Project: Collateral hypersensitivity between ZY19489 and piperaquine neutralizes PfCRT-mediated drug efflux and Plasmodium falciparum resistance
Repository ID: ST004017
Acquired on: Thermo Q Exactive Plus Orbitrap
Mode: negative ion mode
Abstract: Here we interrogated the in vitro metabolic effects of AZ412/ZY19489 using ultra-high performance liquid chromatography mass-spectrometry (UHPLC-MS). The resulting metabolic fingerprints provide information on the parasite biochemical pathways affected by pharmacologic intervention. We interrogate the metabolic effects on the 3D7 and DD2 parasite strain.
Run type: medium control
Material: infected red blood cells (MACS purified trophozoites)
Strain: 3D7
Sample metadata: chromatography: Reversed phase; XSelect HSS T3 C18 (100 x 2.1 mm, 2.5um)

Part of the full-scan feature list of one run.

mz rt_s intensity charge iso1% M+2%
370.261 1138 1.8e5 1 22 -
424.308 1139 6.3e5 1 26 -
497.397 1139 9.5e4 - - -
457.402 1140 2.1e5 - - -
509.360 1140 2.1e5 1 28 -
368.301 1140 1.3e5 - - -
363.207 1140 9.6e4 - - -
347.187 1140 9.2e4 - - -
579.403 1140 7.4e4 - - -
388.246 1141 1.7e5 - - -
393.241 1141 8.8e4 - - -
369.981 1141 8.3e4 - - -
326.198 1141 7.0e5 - - -
415.355 1141 1.6e5 1 23 -
565.424 1141 1.1e5 1 28 -
388.233 1142 1.9e5 - - -
484.377 1142 6.4e4 - - -
384.196 1142 2.8e5 1 24 35
330.208 1142 1.3e5 - - -
387.237 1142 8.8e4 - - -
329.209 1142 7.6e4 - - -
283.156 1142 6.7e4 - - -
327.230 1143 2.9e5 1 18 -
309.183 1143 1.1e5 - - -
422.365 1143 9.9e4 - - -
482.386 1143 8.1e4 - - -
310.276 1143 8.0e4 - - -
340.287 1143 7.7e4 - - -
371.248 1143 6.8e4 - - -
342.302 1144 6.4e5 1 21 -
357.240 1144 4.1e5 1 21 -
402.206 1144 1.5e5 1 25 -
297.148 1144 1.3e5 - - -
262.145 1144 1.0e5 - - -
376.235 1144 8.5e4 - - -
329.177 1144 7.0e4 - - -
366.302 1144 6.8e5 1 22 -
251.213 1144 1.9e5 1 19 -
255.208 1144 1.9e5 - - -
315.229 1145 7.5e5 1 19 -
306.166 1145 9.5e4 - - -
267.172 1145 7.7e4 - - -
291.185 1145 2.8e5 1 15 32
308.260 1145 1.5e5 - - -
291.172 1145 9.0e4 - - -
368.209 1145 8.8e4 - - -
322.276 1145 8.4e4 - - -
352.287 1145 7.2e4 - - -
350.198 1146 6.0e5 1 20 -
338.271 1146 3.2e5 1 23 -
525.392 1146 1.1e5 - - -
278.153 1147 3.5e5 1 14 39
324.180 1147 2.6e5 1 18 -
507.343 1147 7.4e4 - - -
485.361 1147 4.2e5 1 25 -
347.205 1147 2.0e5 - - -
338.165 1147 1.6e5 - - -
469.329 1147 1.4e5 1 28 -
524.408 1147 1.0e5 - - -
306.172 1147 8.0e4 - - -
300.135 1147 7.0e4 - - -
314.198 1148 7.0e5 1 16 -
334.251 1148 5.1e5 1 18 -
317.201 1148 4.9e5 1 17 35
368.318 1148 4.9e5 1 24 -
348.201 1148 4.6e5 1 10 -
300.182 1148 3.6e5 1 16 -
416.228 1148 2.6e5 1 17 -
308.187 1148 2.3e5 1 20 -
451.355 1148 1.8e5 1 30 -
370.227 1148 1.5e5 - - -
250.218 1148 1.4e5 - - -
367.225 1148 1.0e5 - - -
349.222 1148 1.0e5 - - -
283.203 1148 9.2e4 - - -
511.376 1148 8.6e4 - - -
541.387 1148 7.4e4 - - -
370.236 1148 7.3e4 - - -
369.248 1148 7.2e4 - - -
404.294 1148 6.8e4 - - -
539.371 1148 6.8e4 - - -
327.266 1148 6.1e4 - - -
359.256 1148 6.2e5 1 20 -
553.387 1148 3.3e5 1 31 -
392.207 1148 1.6e5 - - -
415.231 1148 1.2e5 - - -
621.413 1148 9.6e4 - - -
271.203 1148 8.6e4 - - -
346.180 1149 5.4e5 1 16 34
328.286 1149 5.0e5 1 22 -
372.220 1149 2.6e5 - - -
406.191 1149 2.0e5 - - -
290.153 1149 1.5e5 - - -
397.235 1149 7.1e4 - - -
591.403 1149 6.4e4 - - -
316.169 1149 3.7e5 1 18 36
252.197 1149 2.0e5 - - -
347.175 1149 1.1e5 - - -
345.240 1149 1.1e5 - - -
582.486 1149 9.6e4 1 41 -
650.513 1149 8.0e4 - - -
537.355 1149 7.1e4 - - -
329.245 1150 3.7e5 1 22 -
304.169 1150 2.8e5 - - -
305.201 1150 1.1e5 - - -
385.308 1151 3.0e5 1 21 -
427.355 1151 1.2e5 - - -
389.245 1151 1.1e5 - - -
423.360 1151 1.1e5 - - -
357.232 1151 9.8e4 - - -
481.402 1151 9.2e4 - - -
313.166 1151 9.1e4 - - -
254.213 1151 7.6e4 - - -
566.455 1151 6.5e4 - - -
359.228 1151 6.5e4 - - -
319.216 1151 5.9e5 1 17 33
294.172 1151 3.8e5 1 21 -
346.261 1151 3.3e5 1 19 19
365.245 1151 2.8e5 1 23 -
373.313 1151 1.7e5 - - -
327.201 1151 1.3e5 - - -
322.216 1151 1.3e5 - - -
267.161 1151 1.1e5 - - -
292.156 1151 8.3e4 - - -
652.601 1151 7.8e4 - - -
318.980 1151 6.7e4 - - -
374.309 1152 6.8e5 1 21 -
408.279 1152 2.0e5 1 20 -
362.971 1152 1.8e5 - - -
395.329 1152 1.7e5 - - -
394.295 1152 1.3e5 - - -
418.316 1152 7.0e4 - - -
309.256 1152 5.8e5 1 18 -
315.266 1152 2.3e5 - - -
380.209 1152 2.0e5 1 22 -
426.323 1152 1.3e5 - - -
375.230 1152 6.4e4 - - -
332.245 1153 5.5e5 1 20 -
415.319 1153 3.3e5 1 23 -
257.188 1153 3.0e5 - - -
361.227 1153 1.4e5 - - -
266.135 1153 1.0e5 - - -
350.175 1153 1.0e5 - - -
467.350 1153 7.6e4 - - -
541.460 1153 6.9e4 - - -
353.209 1153 6.7e4 - - -
341.198 1153 6.1e4 - - -
391.274 1153 4.0e5 1 21 28
264.138 1153 3.1e5 - - -
372.280 1153 2.8e5 - - -
281.176 1153 1.7e5 - - -
303.193 1153 1.2e5 - - -
374.276 1153 8.6e4 - - -
338.193 1153 7.8e4 - - -
455.314 1153 7.1e4 - - -
336.303 1154 1.5e5 - - -
382.308 1154 1.1e5 - - -
332.271 1154 1.0e5 - - -
330.185 1155 4.9e5 1 22 51
304.187 1155 1.1e5 - - -
355.297 1155 8.5e4 - - -
304.156 1155 7.3e4 - - -
420.276 1155 7.2e4 - - -
424.355 1155 6.4e4 - - -
300.219 1155 6.9e5 1 17 -
412.272 1155 5.0e5 1 24 -
339.230 1155 4.7e5 - - -
353.282 1155 3.6e5 1 25 -
302.190 1155 3.3e5 - - -
359.212 1155 3.3e5 1 20 35
394.224 1155 2.4e5 1 24 -
399.251 1155 2.3e5 1 22 -
375.207 1155 2.2e5 - - -
385.235 1155 1.0e5 - - -
260.143 1155 9.5e4 - - -
320.187 1155 7.8e4 - - -
293.165 1155 7.0e4 - - -
377.204 1155 6.7e4 - - -
370.180 1156 1.3e5 - - -
509.397 1156 1.1e5 - - -
275.187 1156 1.0e5 - - -
537.392 1156 8.1e4 - - -
398.211 1156 7.7e4 - - -
384.313 1156 6.5e4 - - -
458.274 1156 6.2e4 - - -
254.177 1156 6.6e5 1 18 -
266.177 1156 6.6e5 1 19 -
397.308 1156 5.9e5 1 26 -
334.180 1156 5.2e5 1 16 28
373.264 1156 4.4e5 1 23 32
388.227 1156 2.4e5 1 26 35
284.224 1157 6.9e5 1 19 -
435.985 1157 3.4e5 - - -
460.030 1157 3.0e5 - - -
314.234 1157 2.5e5 - - -
376.235 1157 1.4e5 - - -
437.982 1157 1.2e5 - - -
446.014 1157 1.1e5 - - -
444.054 1157 9.2e4 - - -
434.989 1157 8.1e4 - - -
459.034 1157 7.4e4 - - -
407.256 1158 5.3e5 1 22 -
380.245 1158 4.7e5 1 26 -
320.200 1158 4.5e5 1 17 33
352.191 1158 3.2e5 1 19 27
316.250 1158 2.4e5 - - -
288.219 1158 1.5e5 - - -
351.230 1158 1.2e5 - - -
481.366 1158 8.4e4 - - -
346.143 1158 7.4e4 - - -
253.145 1158 7.3e4 - - -
284.187 1158 5.6e5 1 15 -
333.177 1158 2.6e5 - - -
279.208 1158 2.5e5 1 17 -
311.975 1158 2.2e5 - - -
381.240 1158 1.5e5 - - -
324.196 1158 7.8e4 - - -
356.201 1158 6.8e4 - - -
439.355 1159 2.5e5 1 25 -
413.339 1159 1.9e5 1 27 -
285.219 1159 1.5e5 - - -
395.365 1159 6.5e4 - - -
293.177 1159 7.2e5 1 17 -
286.203 1159 3.4e5 1 15 -
372.240 1159 1.9e5 - - -
349.191 1159 1.3e5 - - -
378.192 1159 1.1e5 - - -
318.229 1159 1.0e5 - - -
329.153 1159 9.4e4 - - -
321.196 1159 6.7e4 - - -
355.225 1160 4.0e5 1 21 -
402.212 1160 3.0e5 - - -
315.193 1160 1.4e5 - - -
401.216 1160 1.2e5 - - -
390.243 1160 7.8e4 - - -
331.233 1160 6.9e4 - - -
366.229 1160 4.0e5 1 23 -
359.292 1160 3.4e5 1 21 -
251.177 1160 1.4e5 - - -
372.221 1160 1.0e5 - - -
406.191 1160 9.9e4 - - -
299.271 1160 8.3e4 - - -
424.392 1160 8.3e4 - - -
310.239 1160 7.3e4 - - -
373.255 1160 6.5e4 - - -
307.203 1160 6.3e4 - - -
335.248 1160 6.1e4 - - -
278.177 1161 5.7e5 1 18 -
345.196 1161 4.4e5 1 28 36
258.208 1161 1.3e5 - - -
334.203 1161 1.3e5 - - -
362.217 1161 1.1e5 - - -
309.172 1161 1.1e5 - - -
294.185 1161 8.2e4 - - -
346.199 1161 7.0e4 - - -
374.309 1162 6.7e5 1 22 -
408.280 1162 2.1e5 1 24 -
394.295 1162 1.5e5 - - -
346.224 1162 1.4e5 - - -
622.518 1162 1.1e5 - - -
371.329 1162 7.5e4 - - -
347.175 1162 7.1e4 - - -
349.227 1162 4.2e5 - - -
313.250 1162 2.4e5 - - -
373.313 1162 1.8e5 - - -
351.224 1162 1.4e5 - - -
459.270 1163 1.7e5 - - -
702.519 1163 8.1e4 - - -
458.274 1163 8.0e4 - - -
387.287 1163 7.6e4 - - -
336.215 1163 7.6e4 - - -
697.540 1163 7.4e4 - - -
411.263 1163 6.6e4 - - -
268.229 1163 1.1e5 - - -
389.222 1163 1.1e5 - - -
401.266 1163 8.3e4 - - -
357.313 1163 6.5e4 - - -
319.198 1163 6.3e4 - - -
659.477 1163 6.2e4 - - -
373.272 1164 5.9e5 1 22 -
428.314 1164 3.3e5 1 23 -
636.461 1164 7.9e4 - - -
372.196 1164 7.0e4 - - -
342.302 1164 6.0e5 1 20 -
319.216 1164 3.9e5 1 13 31
277.145 1164 1.3e5 - - -
595.507 1164 9.6e4 - - -
623.440 1164 6.8e4 - - -
448.327 1164 6.2e4 - - -
346.239 1165 1.7e5 - - -
406.225 1165 1.3e5 - - -
452.387 1165 1.1e5 - - -
322.276 1165 1.1e5 - - -
400.291 1165 6.8e4 - - -
582.486 1166 8.7e4 - - -
479.386 1166 8.1e4 - - -
332.224 1166 7.8e4 - - -
552.403 1166 6.5e4 - - -
511.376 1166 6.3e4 - - -
297.219 1166 7.4e5 1 18 -
409.272 1166 2.8e5 - - -
329.209 1166 2.2e5 - - -
418.316 1166 1.2e5 - - -
263.213 1166 1.0e5 - - -
496.340 1166 6.8e4 - - -
293.224 1166 6.3e4 - - -
316.250 1167 3.8e5 1 20 -
348.196 1167 2.3e5 - - -
292.206 1167 1.2e5 - - -
391.238 1167 8.9e4 - - -
256.229 1167 7.9e4 - - -
395.329 1167 1.8e5 - - -
265.193 1167 1.6e5 - - -
368.293 1167 9.5e4 - - -
324.182 1167 6.5e4 - - -
302.190 1168 2.6e5 1 24 35
293.188 1168 2.4e5 - - -
333.219 1168 1.9e5 - - -
276.197 1168 1.2e5 - - -
317.224 1168 9.7e4 - - -
279.172 1168 9.2e4 - - -
403.297 1168 6.6e4 - - -
410.275 1168 6.3e4 - - -
302.234 1169 1.9e5 - - -
382.224 1169 1.4e5 - - -
379.225 1169 1.3e5 - - -
283.240 1169 1.3e5 - - -
526.460 1169 1.2e5 - - -
480.345 1169 1.1e5 - - -
484.413 1169 1.0e5 - - -
328.177 1169 9.2e4 - - -
286.167 1169 9.2e4 - - -
404.269 1169 8.5e4 - - -
385.227 1169 7.5e4 - - -
400.190 1169 7.1e4 - - -
351.206 1169 6.6e4 - - -
364.214 1169 3.6e5 1 22 -
414.306 1169 2.5e5 - - -
431.342 1169 2.0e5 1 27 33
324.196 1169 1.4e5 - - -
346.143 1169 9.0e4 - - -
424.235 1169 8.7e4 - - -
319.198 1169 8.2e4 - - -
373.227 1169 7.1e4 - - -
360.240 1170 6.8e5 1 21 -
301.206 1170 4.1e5 1 18 33
325.251 1170 3.8e5 1 19 -
306.208 1170 3.4e5 1 21 -
250.145 1170 2.7e5 - - -
288.219 1170 2.5e5 - - -
317.201 1170 2.2e5 - - -
363.230 1170 2.1e5 1 23 -
309.172 1170 1.0e5 - - -
320.208 1170 9.7e4 - - -
349.214 1170 9.6e4 - - -
322.216 1170 8.2e4 - - -
377.222 1170 7.6e4 - - -
361.214 1170 6.9e4 - - -
415.238 1170 6.6e4 - - -
369.313 1170 6.3e4 - - -
455.386 1170 3.0e5 1 29 -
336.195 1170 2.9e5 - - -
378.230 1170 2.4e5 1 25 -
322.186 1170 2.1e5 - - -
268.156 1170 1.8e5 - - -
332.201 1170 1.1e5 - - -
321.190 1170 8.2e4 - - -
526.496 1170 7.6e4 - - -
282.227 1170 7.3e4 - - -
482.397 1170 7.1e4 - - -
419.269 1170 7.1e4 - - -
412.967 1170 6.4e4 - - -
381.313 1170 6.2e4 - - -
356.201 1171 2.5e5 1 26 36
346.260 1171 2.0e5 - - -
592.543 1171 1.8e5 - - -
338.193 1171 1.1e5 - - -
412.235 1171 6.6e4 - - -
647.538 1171 1.9e5 1 41 -
384.266 1171 1.5e5 - - -
294.219 1171 1.0e5 - - -
337.214 1171 8.5e4 - - -
362.284 1172 5.3e5 1 25 31
408.310 1172 4.0e5 1 22 -
432.332 1172 2.1e5 - - -
609.523 1172 1.6e5 1 37 -
625.518 1172 1.3e5 - - -
331.261 1172 1.2e5 - - -
543.475 1172 1.2e5 - - -
675.603 1172 1.0e5 - - -
441.407 1172 1.0e5 - - -
658.583 1172 9.9e4 - - -
607.507 1172 9.7e4 - - -
431.335 1172 9.6e4 - - -
611.539 1172 9.3e4 - - -
637.455 1172 8.4e4 - - -
608.538 1172 6.9e4 - - -
653.622 1172 7.1e5 1 44 9
650.476 1172 3.2e5 1 47 -
358.216 1172 2.3e5 - - -
